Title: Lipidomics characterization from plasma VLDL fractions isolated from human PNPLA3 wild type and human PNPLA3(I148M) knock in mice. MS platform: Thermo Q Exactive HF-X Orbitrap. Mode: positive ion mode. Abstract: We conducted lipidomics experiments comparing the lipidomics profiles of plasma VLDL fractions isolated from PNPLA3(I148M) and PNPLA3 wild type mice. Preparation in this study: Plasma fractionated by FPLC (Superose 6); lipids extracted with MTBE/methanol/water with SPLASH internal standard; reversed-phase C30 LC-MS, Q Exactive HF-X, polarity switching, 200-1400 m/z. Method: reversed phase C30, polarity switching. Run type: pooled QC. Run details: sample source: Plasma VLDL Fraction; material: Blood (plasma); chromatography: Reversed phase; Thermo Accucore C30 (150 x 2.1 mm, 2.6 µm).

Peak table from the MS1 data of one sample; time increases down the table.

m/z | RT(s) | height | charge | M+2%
924.781 | 1220 | 2.4e5 | - | -
227.186 | 1220 | 2.2e5 | - | -
949.726 | 1220 | 4.5e5 | 1 | -
649.630 | 1220 | 1.8e5 | - | -
1015.808 | 1221 | 2.4e5 | 1 | -
582.564 | 1221 | 1.9e5 | - | -
269.160 | 1221 | 1.8e5 | - | -
665.598 | 1221 | 2.3e5 | - | -
295.187 | 1221 | 2.3e5 | - | -
345.188 | 1221 | 2.2e5 | - | -
659.603 | 1221 | 2.0e5 | - | -
376.318 | 1222 | 4.8e5 | - | -
997.803 | 1222 | 4.6e5 | - | -
328.253 | 1222 | 3.8e5 | - | -
315.177 | 1222 | 3.0e5 | - | -
875.755 | 1222 | 2.8e5 | - | -
241.095 | 1222 | 2.4e5 | - | -
606.601 | 1222 | 2.3e5 | - | -
438.227 | 1222 | 2.3e5 | - | -
773.786 | 1222 | 2.2e5 | - | -
265.238 | 1222 | 2.0e5 | - | -
231.135 | 1222 | 1.9e5 | - | -
385.292 | 1222 | 1.9e5 | - | -
282.117 | 1222 | 1.8e5 | - | -
918.703 | 1222 | 1.8e5 | - | -
406.293 | 1222 | 2.0e5 | - | -
637.623 | 1222 | 2.0e5 | - | -
453.398 | 1222 | 1.9e5 | - | -
202.143 | 1222 | 1.8e5 | - | -
729.759 | 1222 | 1.8e5 | - | -
437.193 | 1222 | 1.8e5 | - | -
986.889 | 1223 | 3.0e5 | - | -
229.166 | 1223 | 2.6e5 | - | -
917.698 | 1223 | 2.9e5 | - | -
726.610 | 1223 | 2.1e5 | - | -
249.170 | 1223 | 2.1e5 | - | -
963.812 | 1223 | 2.0e5 | 1 | -
719.649 | 1223 | 1.8e5 | - | -
224.194 | 1223 | 1.8e5 | - | -
668.618 | 1224 | 1.8e5 | - | -
224.187 | 1224 | 1.8e5 | - | -
918.755 | 1224 | 2.6e5 | 1 | -
295.249 | 1224 | 1.8e5 | - | -
212.139 | 1225 | 1.8e5 | - | -
510.404 | 1225 | 1.8e5 | - | -
882.755 | 1225 | 4.1e5 | 1 | -
272.969 | 1225 | 2.0e5 | - | -
679.634 | 1226 | 2.1e5 | - | -
606.601 | 1227 | 2.1e5 | - | -
615.618 | 1227 | 1.9e5 | - | -
248.124 | 1227 | 1.9e5 | - | -
253.140 | 1228 | 3.7e5 | - | -
369.350 | 1228 | 2.9e5 | - | -
281.122 | 1228 | 2.7e5 | - | -
1022.818 | 1228 | 2.3e5 | - | -
968.718 | 1228 | 2.3e5 | - | -
571.461 | 1228 | 2.1e5 | - | -
408.331 | 1228 | 2.1e5 | - | -
265.202 | 1228 | 2.1e5 | - | -
231.135 | 1228 | 1.9e5 | - | -
307.248 | 1228 | 1.8e5 | - | -
931.915 | 1228 | 2.5e5 | - | -
531.524 | 1228 | 2.1e5 | - | -
287.146 | 1228 | 2.1e5 | - | -
469.393 | 1228 | 2.0e5 | - | -
390.297 | 1228 | 1.9e5 | - | -
592.563 | 1228 | 1.8e5 | - | -
833.742 | 1229 | 3.6e5 | - | -
243.145 | 1229 | 3.0e5 | - | -
388.254 | 1229 | 2.9e5 | - | -
236.698 | 1229 | 2.4e5 | - | -
309.203 | 1229 | 2.2e5 | - | -
241.129 | 1229 | 2.2e5 | - | -
202.138 | 1229 | 2.1e5 | - | -
283.212 | 1229 | 1.9e5 | - | -
522.507 | 1229 | 1.8e5 | - | -
967.714 | 1229 | 4.0e5 | - | -
236.691 | 1229 | 3.1e5 | - | -
453.325 | 1229 | 2.0e5 | - | -
503.493 | 1229 | 2.0e5 | - | -
1013.829 | 1229 | 1.9e5 | - | -
935.788 | 1229 | 1.8e5 | - | -
212.158 | 1230 | 2.2e5 | - | -
236.942 | 1230 | 2.1e5 | - | -
871.706 | 1230 | 1.9e5 | - | -
974.810 | 1230 | 7.1e5 | 1 | -
996.801 | 1230 | 6.1e5 | 1 | -
832.738 | 1230 | 5.6e5 | - | -
941.701 | 1230 | 5.4e5 | 1 | 47
560.559 | 1230 | 2.4e5 | - | -
652.642 | 1230 | 2.0e5 | - | -
240.108 | 1230 | 1.8e5 | - | -
575.503 | 1230 | 1.8e5 | - | -
230.187 | 1231 | 5.4e5 | - | -
230.194 | 1231 | 3.8e5 | - | -
806.723 | 1231 | 3.2e5 | - | -
230.438 | 1231 | 3.1e5 | - | -
230.445 | 1231 | 2.6e5 | - | -
226.130 | 1231 | 2.3e5 | - | -
425.366 | 1231 | 2.2e5 | - | -
891.684 | 1231 | 2.0e5 | - | -
217.684 | 1231 | 1.9e5 | - | -
590.606 | 1231 | 4.2e5 | - | -
260.135 | 1231 | 2.9e5 | - | -
210.160 | 1231 | 2.3e5 | - | -
266.147 | 1231 | 2.1e5 | - | -
1077.881 | 1231 | 2.0e5 | - | -
311.144 | 1231 | 2.0e5 | - | -
874.769 | 1231 | 1.8e5 | - | -
761.670 | 1231 | 1.8e5 | - | -
592.587 | 1231 | 4.7e5 | 1 | -
963.812 | 1231 | 4.1e5 | 1 | -
987.811 | 1231 | 3.0e5 | 1 | -
225.066 | 1231 | 2.8e5 | - | -
999.814 | 1231 | 2.4e5 | - | -
269.197 | 1231 | 2.2e5 | - | -
202.143 | 1231 | 2.1e5 | - | -
973.863 | 1231 | 2.0e5 | 1 | -
240.170 | 1231 | 1.9e5 | - | -
943.798 | 1232 | 2.8e5 | - | -
785.687 | 1232 | 2.7e5 | - | -
325.161 | 1232 | 2.5e5 | - | -
313.996 | 1232 | 2.3e5 | - | -
702.536 | 1232 | 2.2e5 | - | -
213.171 | 1232 | 2.1e5 | - | -
272.969 | 1233 | 2.1e5 | - | -
860.761 | 1233 | 4.2e5 | - | -
676.661 | 1233 | 2.8e5 | - | -
729.758 | 1233 | 2.1e5 | - | -
601.603 | 1233 | 2.1e5 | - | -
889.725 | 1233 | 2.1e5 | - | -
593.567 | 1233 | 1.8e5 | - | -
227.100 | 1234 | 3.0e5 | - | -
374.302 | 1235 | 3.5e5 | - | -
863.709 | 1235 | 2.6e5 | - | -
344.176 | 1235 | 2.6e5 | - | -
390.297 | 1235 | 1.9e5 | - | -
937.003 | 1235 | 1.9e5 | - | -
369.297 | 1235 | 1.8e5 | - | -
542.426 | 1235 | 1.8e5 | - | -
605.599 | 1235 | 1.8e5 | - | -
680.577 | 1235 | 2.6e5 | - | -
295.212 | 1235 | 2.2e5 | - | -
239.080 | 1236 | 2.7e5 | - | -
1007.863 | 1236 | 2.6e5 | - | -
537.505 | 1236 | 1.8e5 | - | -
677.660 | 1236 | 1.8e5 | - | -
231.135 | 1236 | 2.0e5 | - | -
269.160 | 1236 | 1.8e5 | - | -
849.694 | 1237 | 1.8e5 | - | -
562.574 | 1237 | 1.9e5 | - | -
758.222 | 1238 | 1.8e5 | - | -
559.556 | 1238 | 4.4e5 | - | -
323.145 | 1238 | 2.0e5 | - | -
551.240 | 1238 | 2.0e5 | - | -
226.099 | 1239 | 2.8e5 | - | -
746.757 | 1239 | 2.1e5 | - | -
263.149 | 1239 | 1.8e5 | - | -
421.351 | 1239 | 1.8e5 | - | -
319.284 | 1239 | 2.1e5 | - | -
679.634 | 1239 | 1.8e5 | - | -
738.602 | 1239 | 5.8e5 | - | -
926.799 | 1239 | 4.3e5 | - | -
577.568 | 1239 | 2.7e5 | - | -
230.691 | 1239 | 2.4e5 | - | -
430.364 | 1239 | 2.0e5 | - | -
770.689 | 1239 | 2.0e5 | - | -
255.145 | 1239 | 1.9e5 | - | -
295.187 | 1240 | 1.9e5 | - | -
291.253 | 1240 | 1.8e5 | - | -
943.715 | 1240 | 2.8e5 | 1 | -
283.212 | 1240 | 2.0e5 | - | -
392.313 | 1241 | 2.9e5 | - | -
224.438 | 1241 | 2.1e5 | - | -
282.117 | 1241 | 1.9e5 | - | -
230.698 | 1241 | 1.8e5 | - | -
224.445 | 1241 | 1.8e5 | - | -
917.699 | 1241 | 4.5e5 | 1 | -
224.187 | 1241 | 3.6e5 | - | -
224.194 | 1241 | 3.2e5 | - | -
290.233 | 1241 | 2.0e5 | - | -
240.170 | 1241 | 2.0e5 | - | -
953.754 | 1242 | 3.2e5 | 1 | -
963.812 | 1242 | 2.8e5 | - | -
965.823 | 1242 | 2.0e5 | - | -
257.160 | 1242 | 1.9e5 | - | -
998.815 | 1242 | 5.0e5 | 1 | 33
223.117 | 1242 | 3.2e5 | - | -
1019.838 | 1242 | 2.8e5 | - | -
213.086 | 1242 | 2.4e5 | - | -
882.754 | 1243 | 4.6e5 | 1 | -
600.467 | 1243 | 3.0e5 | - | -
203.139 | 1243 | 2.7e5 | - | -
615.618 | 1243 | 2.6e5 | - | -
571.460 | 1243 | 1.8e5 | - | -
226.951 | 1244 | 3.0e5 | - | -
610.595 | 1244 | 3.0e5 | - | -
634.633 | 1244 | 2.4e5 | - | -
408.331 | 1244 | 2.2e5 | - | -
249.170 | 1244 | 2.2e5 | - | -
